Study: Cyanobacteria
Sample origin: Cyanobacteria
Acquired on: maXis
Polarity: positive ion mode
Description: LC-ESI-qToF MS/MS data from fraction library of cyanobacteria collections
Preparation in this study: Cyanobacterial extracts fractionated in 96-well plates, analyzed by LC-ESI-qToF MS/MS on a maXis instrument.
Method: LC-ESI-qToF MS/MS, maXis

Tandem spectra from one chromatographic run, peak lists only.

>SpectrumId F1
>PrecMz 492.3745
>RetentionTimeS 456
MZ	intensity
432.206	999
426.258	596
206.079	520
151.113	512
325.282	495
353.195	495
489.797	487
256.072	453
490.378	453
207.204	445

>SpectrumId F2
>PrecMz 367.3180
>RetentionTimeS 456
MZ	intensity
297.177	999
365.269	978
285.213	947
331.260	820
177.121	694
265.165	663
263.170	631
303.228	631
272.156	621
171.124	536

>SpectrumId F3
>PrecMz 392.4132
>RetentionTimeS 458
MZ	intensity
374.299	999
221.171	769
290.205	564
278.207	454
249.206	406
390.265	377
303.188	349
262.179	344
267.100	344
325.273	344

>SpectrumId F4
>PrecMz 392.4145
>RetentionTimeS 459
MZ	intensity
221.173	999
374.299	445
250.175	430
236.159	207
290.206	171
220.166	157
222.179	150
375.303	141
249.203	125
206.151	115

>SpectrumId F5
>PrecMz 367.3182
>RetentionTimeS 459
MZ	intensity
365.152	999
235.128	647
365.259	607
270.240	567
228.195	537
236.131	517
268.222	477
335.284	402
157.106	387
227.128	387

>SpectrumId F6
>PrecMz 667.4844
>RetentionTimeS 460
MZ	intensity
325.267	999
347.192	746
361.234	350
326.271	331
341.167	277
593.274	241
665.389	239
594.277	222
651.276	201
325.208	199

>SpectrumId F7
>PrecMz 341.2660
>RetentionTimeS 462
MZ	intensity
339.286	999
339.244	490
161.129	425
121.101	421
304.232	398
327.230	398
303.187	388
303.146	379
132.994	365
165.018	356

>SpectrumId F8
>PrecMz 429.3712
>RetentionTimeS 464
MZ	intensity
317.178	999
427.300	358
318.187	259
326.246	220
317.143	215
335.187	184
145.100	149
241.111	149
321.252	146
174.973	140

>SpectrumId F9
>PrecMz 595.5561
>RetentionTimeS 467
MZ	intensity
317.177	999
335.187	305
318.182	251
336.192	50
321.238	38
319.182	37
593.366	27
318.134	26
336.135	26
535.233	25

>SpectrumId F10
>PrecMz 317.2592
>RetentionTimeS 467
MZ	intensity
279.232	999
122.094	734
317.257	601
280.232	575
141.158	557
162.153	539
119.026	504
81.914	486
133.104	486
206.159	486

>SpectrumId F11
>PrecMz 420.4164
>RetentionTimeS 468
MZ	intensity
325.266	999
216.098	727
238.081	638
353.211	552
121.063	532
418.321	455

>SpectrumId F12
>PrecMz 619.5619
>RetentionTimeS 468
MZ	intensity
341.176	999
342.179	231
317.177	114
617.376	62
319.225	62
318.124	56
325.196	54
291.151	46
207.072	42
323.194	42

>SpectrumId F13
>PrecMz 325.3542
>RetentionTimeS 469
MZ	intensity
323.194	999
323.253	232
267.158	55
294.277	34
287.190	33
204.977	30
179.147	28
180.997	28
210.139	26
262.217	26

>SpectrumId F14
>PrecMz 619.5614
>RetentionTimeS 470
MZ	intensity
341.176	999
323.194	666
342.181	222
374.296	177
339.170	151
617.383	131
273.186	92
359.183	92
343.174	89
318.184	81

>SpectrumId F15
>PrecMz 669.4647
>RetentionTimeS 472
MZ	intensity
577.240	999
651.282	491
578.242	402
374.298	376
667.298	341
395.155	209
579.251	206
345.202	191
347.198	182
521.216	182

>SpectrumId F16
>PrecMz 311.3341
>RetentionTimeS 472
MZ	intensity
309.175	999
273.176	439
267.159	419
266.197	364
285.169	312
275.205	182
268.167	148
303.179	124
207.101	113
269.165	109

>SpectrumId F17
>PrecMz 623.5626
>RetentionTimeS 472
MZ	intensity
347.193	999
323.193	300
348.195	185
374.299	115
324.196	99
341.175	75
342.183	49
273.177	41
325.272	30
343.134	27

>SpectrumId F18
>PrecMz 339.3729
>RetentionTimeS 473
MZ	intensity
235.128	999
337.232	595
273.178	445
337.307	361
319.228	288
236.134	233
149.091	201
207.098	158
324.293	149
302.289	141

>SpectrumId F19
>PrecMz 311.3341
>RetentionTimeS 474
MZ	intensity
309.178	999
285.171	464
267.160	429
248.192	371
273.179	328
229.215	306
275.206	262
286.173	227
275.709	224
303.181	205

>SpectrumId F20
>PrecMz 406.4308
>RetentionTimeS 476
MZ	intensity
276.192	999
404.247	300
317.175	298
337.230	276
339.287	267
229.210	254
267.161	247
143.082	211
335.216	203
235.130	196

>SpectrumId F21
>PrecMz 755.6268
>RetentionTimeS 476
MZ	intensity
392.313	999
262.173	479
323.194	369
475.315	276
374.300	228
303.163	220
393.318	209
497.256	187
376.186	180
655.380	170

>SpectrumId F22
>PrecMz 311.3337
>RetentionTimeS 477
MZ	intensity
229.214	999
267.163	942
309.179	761
285.174	757
303.180	677
266.199	411
257.194	392
275.201	304
230.216	261
273.179	261

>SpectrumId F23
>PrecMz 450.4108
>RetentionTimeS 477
MZ	intensity
385.230	999
406.216	949
447.275	874
317.178	862
337.243	824
369.243	824
282.701	774
131.052	762
263.156	762
353.210	762

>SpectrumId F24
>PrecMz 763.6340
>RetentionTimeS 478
MZ	intensity
392.311	999
262.175	558
393.314	296
495.373	256
267.163	240
285.173	216
263.180	149
374.300	128
394.319	122
761.427	118

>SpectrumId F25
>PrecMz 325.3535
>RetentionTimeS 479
MZ	intensity
323.194	999
323.251	164
293.771	79
294.290	76
145.104	75
281.174	74
205.195	73
177.091	71
242.902	71
289.221	67

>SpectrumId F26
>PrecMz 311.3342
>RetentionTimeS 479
MZ	intensity
267.161	999
266.201	819
285.173	718
211.203	610
229.216	449
303.180	433
257.196	393
309.174	293
129.091	261
230.217	253

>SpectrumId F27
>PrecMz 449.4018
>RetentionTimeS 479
MZ	intensity
447.274	999
333.205	826
262.173	611
273.202	611
303.154	611
321.171	583
251.160	569
233.153	555
207.098	486
363.216	437

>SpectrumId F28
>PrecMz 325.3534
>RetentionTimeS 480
MZ	intensity
323.193	999
323.256	198
267.164	179
201.158	134
285.170	132
187.833	127
323.336	127
152.032	125
286.320	125
199.128	122

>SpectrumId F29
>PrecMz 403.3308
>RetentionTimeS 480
MZ	intensity
303.179	999
248.185	461
276.190	378
267.159	360
371.298	291
229.209	229
304.184	223
286.172	217
335.171	208
339.286	205

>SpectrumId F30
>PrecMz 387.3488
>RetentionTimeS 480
MZ	intensity
258.157	999
217.116	868
299.159	833
259.159	466
221.113	277
267.158	265
341.170	198
260.172	176
285.164	153
301.176	153

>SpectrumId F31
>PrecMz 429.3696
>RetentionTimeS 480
MZ	intensity
427.298	999
202.107	722
317.177	702
361.268	459
293.174	412
149.106	405
235.242	405
427.342	398
205.195	392
218.119	385

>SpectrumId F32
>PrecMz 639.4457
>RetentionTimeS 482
MZ	intensity
579.257	999
339.283	534
580.263	417
341.176	318
323.185	252
611.241	223
637.363	202
409.237	192
387.246	186
505.221	186

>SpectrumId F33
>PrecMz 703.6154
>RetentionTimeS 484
MZ	intensity
363.248	999
364.250	353
234.160	249
339.286	209
275.159	199
701.454	125
387.253	113
700.435	113
476.389	94
267.170	89

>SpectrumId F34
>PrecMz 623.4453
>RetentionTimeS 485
MZ	intensity
561.246	999
562.252	338
563.258	257
621.366	230
347.196	161
546.272	143
533.254	125
545.252	124
564.261	117
286.315	110

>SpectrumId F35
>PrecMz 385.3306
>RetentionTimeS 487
MZ	intensity
258.157	999
299.160	558
383.273	555
218.123	545
369.234	305
217.117	257
247.127	244
235.130	242
383.314	242
175.104	217

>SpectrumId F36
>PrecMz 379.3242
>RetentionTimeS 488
MZ	intensity
293.177	999
311.188	571
377.318	312
376.316	206
349.208	185
254.116	152
329.203	137
339.185	134
294.180	133
312.190	123

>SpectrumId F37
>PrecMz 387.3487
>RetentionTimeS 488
MZ	intensity
218.126	999
247.128	358
369.239	356
250.116	242
258.158	223
259.128	221
219.130	216
235.129	212
217.117	186
175.106	171

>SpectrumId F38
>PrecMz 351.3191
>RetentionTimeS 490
MZ	intensity
349.270	999
335.292	493
327.164	333
109.102	329
349.238	312
235.134	308
222.153	269
311.156	248
142.157	241
174.182	220

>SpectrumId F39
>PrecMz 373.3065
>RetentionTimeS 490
MZ	intensity
371.252	999
311.187	274
268.168	176
293.182	142
129.059	127
302.219	120
313.199	120
95.083	109
212.144	109
183.120	106

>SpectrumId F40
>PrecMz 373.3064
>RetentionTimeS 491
MZ	intensity
371.252	999
293.176	274
311.188	207
307.217	183
312.188	157
213.168	155
247.173	155
95.044	150
371.165	150
181.105	145

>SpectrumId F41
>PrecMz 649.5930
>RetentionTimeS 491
MZ	intensity
307.223	999
603.383	911
363.246	767
369.235	648
367.184	635
299.191	495
373.209	495
368.196	486
275.172	386
647.403	372

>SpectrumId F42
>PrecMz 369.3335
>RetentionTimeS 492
MZ	intensity
367.193	999
367.226	866
367.276	742
362.188	666
159.124	533
233.055	533
141.961	523
194.078	523
211.003	495
300.199	495

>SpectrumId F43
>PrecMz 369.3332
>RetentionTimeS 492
MZ	intensity
367.229	999
367.276	633
299.193	535
367.334	451
341.239	366
269.186	359
103.053	352
290.193	346
293.178	346
200.151	339

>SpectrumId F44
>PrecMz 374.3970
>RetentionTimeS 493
MZ	intensity
372.258	999
311.191	897
293.179	587
307.226	245
372.376	241
320.241	220
155.001	216
122.055	212
92.043	208
174.148	204

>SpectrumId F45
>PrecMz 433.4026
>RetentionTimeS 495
MZ	intensity
336.324	999
415.280	885
430.261	513
431.276	357
431.312	354
337.326	338
207.098	296
319.298	296
347.216	283
414.341	238

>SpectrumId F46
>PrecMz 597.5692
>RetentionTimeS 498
MZ	intensity
343.191	999
344.198	267
361.201	206
305.247	130
345.224	126
595.396	102
595.281	98
315.184	92
292.176	88
245.093	80

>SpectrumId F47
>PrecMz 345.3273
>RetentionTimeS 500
MZ	intensity
343.193	999
301.223	243
287.233	216
305.244	160
203.140	142
330.250	125
247.127	120
242.253	118
161.060	107
195.170	107

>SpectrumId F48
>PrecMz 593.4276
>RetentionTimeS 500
MZ	intensity
343.192	999
578.249	537
549.246	414
579.251	341
550.247	272
575.260	216
228.134	212
591.373	196
576.269	183
521.228	160

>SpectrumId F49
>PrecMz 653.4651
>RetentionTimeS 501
MZ	intensity
579.259	999
349.208	756
580.264	353
581.273	282
479.202	185
350.210	140
551.229	126
651.435	122
650.417	114
478.198	98

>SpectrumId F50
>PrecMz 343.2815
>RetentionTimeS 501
MZ	intensity
221.154	999
300.192	999
299.193	691
320.714	679
169.102	666
251.112	666
305.240	666
329.224	617
295.304	605
209.148	580

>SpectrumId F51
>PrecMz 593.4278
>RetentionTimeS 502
MZ	intensity
343.190	999
578.248	551
311.253	444
591.379	393
575.258	274
489.219	248
549.245	248
506.270	225
580.257	225
591.329	225

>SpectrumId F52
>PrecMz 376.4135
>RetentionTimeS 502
MZ	intensity
374.301	999
293.180	603
374.264	589
189.068	409
299.190	375
119.046	354
143.063	354
133.083	333
362.293	333
311.246	326

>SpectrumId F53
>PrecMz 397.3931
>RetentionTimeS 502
MZ	intensity
395.323	999
285.174	782
395.275	707
351.222	679
171.054	547
208.182	537
223.094	537
395.235	528
162.120	509
253.163	509

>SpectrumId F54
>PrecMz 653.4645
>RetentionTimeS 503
MZ	intensity
579.258	999
349.210	698
580.260	346
581.268	279
582.270	142
350.212	121
480.208	98
651.433	91
479.206	88
650.426	82

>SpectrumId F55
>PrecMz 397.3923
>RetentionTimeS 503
MZ	intensity
293.204	999
287.220	790
243.174	703
159.116	691
395.280	691
341.288	666
243.205	629
251.074	629
255.118	629
173.127	617

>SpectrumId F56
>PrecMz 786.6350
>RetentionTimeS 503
MZ	intensity
644.329	999
488.222	364
632.340	364
784.415	351
376.316	303
646.325	299
699.409	299
369.297	283
768.417	270
603.299	267

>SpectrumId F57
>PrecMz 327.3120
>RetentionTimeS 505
MZ	intensity
325.268	999
325.211	741
189.786	61
130.095	60
319.193	59
46.993	58
191.108	58
324.869	58
311.138	57
165.166	54

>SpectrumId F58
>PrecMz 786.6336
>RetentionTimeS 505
MZ	intensity
644.333	999
740.388	856
381.301	548
784.456	507
741.387	462
532.242	432
628.333	417
684.381	406
485.247	361
645.329	353

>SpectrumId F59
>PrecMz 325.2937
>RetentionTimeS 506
MZ	intensity
264.239	999
246.225	878
277.211	635
282.249	635
257.156	569
323.186	569
157.953	551
282.293	541
105.071	532
171.810	513

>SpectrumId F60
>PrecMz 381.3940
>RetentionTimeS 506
MZ	intensity
379.224	999
379.282	796
293.172	513
306.275	448
303.224	347
155.023	328
365.329	324
299.147	319
254.112	296
361.264	291
